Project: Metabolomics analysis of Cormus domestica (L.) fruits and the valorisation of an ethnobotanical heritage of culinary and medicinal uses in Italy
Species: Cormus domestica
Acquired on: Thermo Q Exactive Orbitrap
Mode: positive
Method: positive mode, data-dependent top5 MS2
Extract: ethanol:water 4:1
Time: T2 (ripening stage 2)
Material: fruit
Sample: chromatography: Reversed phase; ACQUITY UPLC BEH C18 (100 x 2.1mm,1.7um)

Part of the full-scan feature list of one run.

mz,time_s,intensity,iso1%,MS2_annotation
127.0388,19,1.4e7,-,
105.0032,24,3.2e8,1,
86.9926,24,1.3e8,-,
133.0344,24,3.9e8,3,
101.0083,24,3.1e8,2,
116.9858,24,2.6e8,2,
102.9702,24,2.3e8,1,
84.9596,24,1.7e8,-,
128.0191,24,1.4e8,3,
134.9963,24,1.2e8,-,
121.0164,24,1.1e8,-,
120.0196,24,1.0e8,-,
142.0348,24,9.6e7,13,
120.9807,24,9.3e7,-,
147.0137,24,8.9e7,4,
132.9981,24,8.3e7,12,
232.9991,24,7.6e7,-,
137.0293,24,7.5e7,15,
110.0086,24,6.6e7,13,
148.9756,24,6.1e7,-,
130.9651,24,6.0e7,-,
218.9834,24,5.9e7,22,
125.9861,24,5.1e7,4,
134.0352,24,4.9e7,10,
216.9504,24,4.4e7,-,
106.0040,24,4.4e7,7,
151.0450,24,4.1e7,12,
123.0137,24,4.0e7,13,
102.0090,24,3.8e7,-,
162.9912,24,3.3e7,-,
165.0242,24,3.1e7,11,
151.0086,24,2.8e7,11,
230.9660,24,2.5e7,-,
88.9901,24,2.1e7,-,
114.9875,24,2.0e7,-,
234.9965,24,2.0e7,-,
143.9966,24,2.0e7,-,
87.9934,24,2.0e7,-,
247.0148,24,1.9e7,-,
214.9884,24,1.7e7,-,
129.0199,24,1.7e7,10,
234.9609,24,1.7e7,-,
200.9728,24,1.7e7,-,
120.0221,24,1.5e7,-,
248.9766,24,1.4e7,-,
148.0144,24,1.1e7,-,
91.0239,24,1.1e7,-,
249.0453,24,1.1e7,-,
146.0296,24,1.0e7,-,
158.0122,24,9.1e6,-,
166.9862,24,7.6e6,-,
221.0420,27,1.3e9,7,
104.1069,27,6.0e8,5,
219.0265,28,1.4e9,7,
258.1100,28,5.4e7,-,
249.0369,28,2.6e7,-,
543.1318,28,2.1e7,-,
201.0158,28,1.6e7,7,
381.0793,29,2.0e8,13,
204.0865,29,8.8e7,9,C8H14NO5+
363.0685,29,5.5e7,13,
309.1178,29,1.3e7,-,
120.0653,29,1.1e7,-,
507.1918,29,8.3e6,24,
116.0705,29,1.0e9,-,
289.0916,29,6.9e7,14,C12H17O8+
271.0810,29,4.0e7,13,C12H15O7+
307.1022,29,2.5e7,13,
229.0704,29,2.3e7,11,
247.0810,29,2.2e7,11,
458.1864,29,2.2e7,-,
253.0704,29,1.9e7,13,
132.1017,29,1.8e7,-,
160.0966,29,1.8e7,-,
259.0811,29,1.7e7,15,
223.0598,29,1.6e7,14,
70.0650,29,1.5e7,-,
138.0548,29,1.5e7,-,
131.1177,29,1.4e7,-,
241.0702,29,1.4e7,10,
199.0598,29,1.1e7,9,
217.0705,29,1.1e7,-,
211.0597,29,9.1e6,-,
487.1655,29,8.1e6,-,
295.1022,29,7.9e6,-,
325.1130,30,3.4e8,13,
279.0709,30,4.3e7,12,C10H15O9+
148.0602,30,3.4e7,5,
134.0809,30,3.3e7,6,
170.0809,30,1.8e7,-,
247.0575,30,1.5e7,-,
268.1037,30,1.4e7,-,
281.0865,30,1.3e7,-,
222.0969,30,1.3e7,-,
206.1021,30,1.2e7,-,
241.1543,30,1.2e7,-,
335.0373,30,1.2e7,-,
423.0893,30,1.1e7,16,
218.1021,30,1.0e7,-,
176.0915,30,1.0e7,-,
263.0759,30,1.0e7,10,
181.0493,30,9.0e6,-,
144.1017,30,8.3e6,-,
139.0500,30,7.6e6,-,
348.0702,30,7.5e6,-,
183.0862,31,8.0e8,7,C6H14O6 [M+H]+
145.0494,31,3.7e8,7,
85.0283,31,2.9e8,5,
129.0545,31,2.5e8,6,C6H9O3+
165.0756,31,2.3e8,6,C6H13O5+
147.0650,31,1.6e8,7,
130.0861,31,1.2e8,6,
111.0440,31,1.1e8,6,C6H7O2+
342.1392,31,3.5e7,14,C12H24NO10+
83.0490,31,2.7e7,5,
174.0759,31,2.0e7,8,
81.0334,31,1.9e7,5,
347.0945,31,1.8e7,15,
261.0368,31,1.6e7,6,
188.0915,31,1.4e7,10,
367.1208,31,9.9e6,-,
73.0282,31,9.8e6,-,
157.0493,31,8.8e6,14,
91.0388,31,8.1e6,-,
127.0388,32,5.0e8,7,
203.0525,32,2.4e8,7,
97.0283,32,1.8e8,6,C5H5O2+
205.0680,32,1.2e8,6,
99.0439,32,1.1e8,6,C5H7O2+
163.0599,32,1.1e8,6,
118.0861,32,9.6e7,5,
365.1052,32,9.0e7,13,
117.0545,32,8.4e7,5,
109.0283,32,5.8e7,6,C6H5O2+
115.0389,32,4.4e7,6,
103.0388,32,4.1e7,4,C4H7O3+
98.9840,32,4.0e7,-,
159.0649,32,3.1e7,8,C7H11O4+
87.0439,32,2.2e7,3,
133.0493,32,1.7e7,5,
141.0544,32,1.6e7,10,C7H9O3+
509.1473,32,1.2e7,-,
175.0600,32,1.1e7,9,
383.1155,32,1.1e7,16,
298.1494,32,1.0e7,10,
113.0595,32,1.0e7,-,
177.0756,32,9.5e6,-,
101.0232,32,8.9e6,-,
139.0388,32,8.5e6,-,
85.0283,32,3.3e8,4,
180.0865,32,7.4e7,7,
198.0970,32,5.6e7,7,
360.1497,32,4.4e7,13,
226.1282,32,1.8e7,8,C8H20NO6+
101.0596,32,1.8e7,5,C5H9O2+
193.0705,32,1.7e7,7,C7H13O6+
113.0232,32,1.2e7,-,
527.1578,32,1.2e7,22,
161.0442,32,1.1e7,8,
143.0337,33,1.2e7,-,
179.0548,33,1.0e7,-,
119.0701,33,9.7e6,6,
314.1079,34,1.9e7,12,C10H20NO10+
319.0634,34,2.1e7,11,C10H16NaO10+
85.0283,35,1.7e8,-,
97.0284,35,8.6e7,-,
157.0106,35,8.6e7,4,
254.1595,35,1.7e7,10,
217.0678,35,1.5e7,6,
89.0232,35,1.3e7,-,
245.0630,35,8.8e6,9,
215.0522,35,8.7e6,-,
210.0970,35,7.6e6,-,
89.0596,36,4.2e7,5,C4H9O2+
99.0440,37,5.9e7,-,C5H7O2+
162.0581,38,2.2e7,-,
229.1545,40,1.2e7,12,C11H21N2O3+
227.0160,40,8.5e6,-,
222.0606,40,7.6e6,10,
127.0389,42,1.4e8,-,
215.0162,42,8.9e7,7,
209.1019,42,5.1e7,9,C8H17O6+
210.0607,42,3.3e7,7,
129.0181,42,2.6e7,6,
139.0024,42,1.5e7,7,
147.0286,42,1.4e7,6,
175.0235,42,1.2e7,7,C6H7O6+
193.0342,42,7.7e6,8,C6H9O7+
162.0582,43,3.1e7,-,
170.0810,43,1.4e7,10,pyridoxine; C8H11NO3 [M+H]+
275.0736,43,8.5e6,10,C9H16NaO8+
85.0284,44,9.1e7,-,C4H5O2+
261.0943,44,7.5e6,11,
231.0839,47,1.0e8,9,
439.1784,47,9.0e6,17,
145.0494,51,6.6e7,-,
182.0811,51,1.2e7,-,
145.0495,55,6.7e7,-,
132.1018,56,6.2e7,-,
171.0263,56,3.4e7,5,
171.0625,56,1.9e7,6,C6H12NaO4+
113.0596,56,1.5e7,-,C6H9O2+
268.1039,56,8.4e6,10,
115.0389,57,1.2e7,-,
73.0648,58,2.2e7,-,
189.0758,61,3.6e7,9,C8H13O5+
113.0573,61,3.1e7,4,
155.0828,61,2.2e7,15,
265.0959,61,7.5e6,9,
229.0684,62,4.2e7,8,
132.1018,62,1.0e8,6,
86.0963,62,1.2e7,5,C5H12N+
73.0648,63,6.5e7,5,
175.0277,65,8.2e6,6,
219.0264,65,9.2e6,6,
132.1018,67,7.0e7,-,
315.1050,68,2.4e7,13,
131.0702,68,1.9e7,6,C6H11O3+
129.0545,71,3.8e7,-,
115.0389,71,1.0e7,-,C5H7O3+
169.0470,72,2.1e7,7,
85.0284,73,3.9e7,-,C4H5O2+
115.0389,77,1.0e7,-,
275.1102,78,2.6e7,11,
131.0338,81,2.4e7,7,
115.0389,81,1.0e7,-,
153.0520,83,7.7e6,7,
145.0495,85,4.5e7,-,
273.0582,85,2.9e7,10,C9H14NaO8+
215.0549,85,9.7e6,10,C9H11O6+
268.1026,85,7.4e6,-,C9H18NO8+
122.0964,87,2.8e7,-,C8H12N+
145.0495,89,4.2e7,-,
85.0283,89,3.5e7,-,C4H5O2+
122.0963,92,6.5e7,9,C8H12N+
85.0283,96,3.2e7,-,C4H5O2+
185.0783,96,7.4e6,7,
145.0495,97,3.9e7,-,
205.0681,101,1.2e7,-,
166.0862,109,3.1e7,-,Phenylalanine; C9H11NO2 [M+H]+
166.0862,114,3.2e7,10,
120.0807,114,1.2e7,9,C8H10N+
127.0389,117,4.6e7,-,
145.0495,117,3.3e7,-,
85.0284,117,2.8e7,-,C4H5O2+
85.0284,125,2.7e7,-,
85.0284,137,2.5e7,-,
127.0389,138,4.7e7,-,C6H7O3+
145.0495,138,3.6e7,-,
145.0495,144,2.9e7,-,
85.0283,150,2.2e7,-,C4H5O2+
145.0495,158,2.5e7,-,
220.1179,160,1.0e7,10,pantothenic acid; C9H17NO5 [M+H]+
163.0388,166,2.6e7,-,
152.1069,167,1.1e7,10,C9H14NO+
145.0495,168,2.6e7,-,
163.0388,171,3.1e8,-,
353.0866,171,2.0e7,16,
375.0684,171,1.1e7,18,
370.1129,171,7.8e6,18,C16H20NO9+
163.0388,176,4.6e8,9,
355.1024,176,3.6e8,17,C16H19O9+
377.0844,176,6.3e7,18,
195.0651,176,4.3e7,11,
181.0494,176,2.4e7,10,
731.1792,176,1.5e7,36,C32H36NaO18+
135.0439,176,1.4e7,9,
400.1600,176,1.0e7,20,
339.1049,179,9.9e6,14,
245.0995,181,7.5e6,9,
153.0521,183,7.8e6,6,
113.0596,183,7.6e6,6,
181.0834,187,1.4e7,8,
205.0972,190,3.5e7,13,Tryptophan; C11H12N2O2 [M+H]+
209.0784,190,1.9e7,9,C9H14NaO4+
188.0706,190,1.9e7,12,
169.0859,190,1.8e7,9,C9H13O3+
116.9858,193,8.5e6,-,
185.1147,193,9.1e6,-,
127.1117,193,7.4e6,-,
83.0855,197,8.2e6,7,C6H11+
155.1541,199,8.5e6,9,C9H19N2+
197.0784,200,1.5e7,9,
145.0495,201,2.2e7,-,
127.1117,201,1.5e7,8,
185.1148,203,7.1e7,8,
145.1222,203,2.9e7,9,C8H17O2+
109.1012,203,2.4e7,9,C8H13+
163.1328,203,1.8e7,9,C8H19O3+
114.0913,205,1.8e7,7,C6H12NO+
116.9858,205,9.9e6,-,
163.9765,208,8.8e6,-,
361.0893,210,1.7e7,18,C16H18NaO8+
147.0439,211,4.0e7,10,C9H7O2+
339.1075,211,2.5e7,17,
213.0731,211,8.5e6,9,
163.0388,214,8.0e6,8,
209.0784,217,2.7e7,9,C9H14NaO4+
169.0859,217,1.9e7,10,C9H13O3+
337.1258,217,1.7e7,16,
204.1230,217,9.4e6,10,C9H18NO4+
232.1543,217,8.8e6,12,
195.0628,219,2.2e7,8,
173.0809,219,1.2e7,8,
421.1680,221,1.5e7,18,
169.0495,222,8.1e6,9,
116.9858,223,1.1e7,-,
130.1590,224,3.7e7,9,
355.1025,226,2.5e7,19,C16H19O9+
163.0389,226,1.7e7,9,
377.0842,226,1.3e7,17,Chlorogenic Acid; C16H18O9 [M+Na]+
167.0702,230,4.4e7,9,
351.1051,230,2.2e7,18,
197.0785,232,3.8e7,9,
177.0545,233,1.1e7,12,
367.0999,233,8.4e6,16,
267.1203,236,1.4e7,14,
138.0913,237,2.6e7,9,C8H12NO+
163.0389,238,7.0e7,9,
355.1026,238,4.5e7,18,C16H19O9+
377.0843,238,2.6e7,18,
195.0652,238,1.0e7,11,
367.1363,239,1.5e7,17,
349.0893,239,1.4e7,16,
344.1340,239,9.6e6,17,C15H22NO8+
185.0808,240,1.4e7,10,C9H13O4+
480.1477,241,3.2e7,21,C20H27NNaO11+
475.1922,241,1.4e7,22,amygdalin; C20H27NO11 [M+NH4]+
267.1202,242,1.0e7,-,
455.1523,243,2.6e7,21,
450.1968,243,1.0e7,20,
158.0963,243,8.4e6,12,C11H12N+
231.1128,243,1.1e8,14,Tetrahydroharman-3-carboxylic acid; C13H14N2O2 [M+H]+
169.0858,248,2.1e7,9,C9H13O3+
191.0678,251,2.0e7,9,
109.0647,251,9.5e6,7,C7H9O+
267.1203,252,1.7e7,11,
163.0389,252,5.6e7,10,
193.0836,252,3.7e7,9,
111.0804,252,1.9e7,7,
291.0475,252,1.9e7,13,
389.1781,252,1.7e7,17,C16H30NaO9+
195.0652,252,1.4e7,11,
153.0909,252,9.9e6,10,
171.1015,252,7.9e6,10,
185.1146,253,8.0e6,7,
211.0939,254,1.2e7,9,
227.1253,256,4.5e7,10,
187.1328,256,9.8e6,12,C10H19O3+
318.0948,257,1.0e7,16,
365.1206,258,1.2e7,16,C16H22NaO8+
193.0835,260,2.7e7,10,
289.0707,260,1.4e7,16,C15H13O6+
111.0804,260,1.1e7,7,C7H11O+
389.1781,260,1.1e7,-,
473.1053,260,8.3e6,24,
153.0909,260,7.6e6,10,
227.1253,262,1.9e7,-,
295.1153,262,1.1e7,13,
187.1328,262,8.4e6,10,
257.1383,263,1.2e7,13,C13H21O5+
441.1733,264,3.5e7,21,
267.1204,265,2.0e7,13,C12H20NaO5+
231.1129,265,3.6e7,13,Tetrahydroharman-3-carboxylic acid; C13H14N2O2 [M+H]+
185.1146,265,1.5e7,9,
269.1359,267,8.0e6,12,
425.1420,269,3.6e7,20,
420.1864,269,1.5e7,20,
351.1050,270,8.7e6,14,C15H20NaO8+
389.1782,272,1.2e7,17,C16H30NaO9+
271.1153,274,1.8e7,11,
211.1303,274,7.9e6,-,
283.1153,275,1.2e7,13,
227.1254,279,5.1e7,10,
207.1380,279,3.3e7,14,C13H19O2+
409.1833,279,2.3e7,21,
187.1328,279,1.3e7,-,C10H19O3+
123.1167,279,8.6e6,9,C9H15+
271.1152,281,1.8e7,12,
283.1152,281,8.3e6,-,
116.9858,282,1.6e7,-,
209.1147,282,9.0e6,11,
211.1303,282,8.6e6,-,
193.0495,282,8.5e6,-,Noreugenin; C10H8O4 [M+H]+
471.1836,284,1.0e7,20,
375.1990,287,2.9e7,19,
353.2170,287,1.4e7,17,C16H33O8+
173.1535,287,8.5e6,-,
169.0858,290,1.4e7,10,C9H13O3+
283.1152,290,1.1e7,13,
209.0783,290,7.5e6,9,
251.1254,293,1.4e7,12,
215.1755,298,4.2e7,11,C11H23N2O2+
237.1574,298,3.3e7,11,
271.1153,300,1.7e7,11,
405.1731,300,1.4e7,18,
291.0975,301,1.0e7,15,
236.1129,303,1.7e7,10,C9H18NO6+
371.1678,304,4.9e7,17,
187.1328,304,1.5e7,10,C10H19O3+
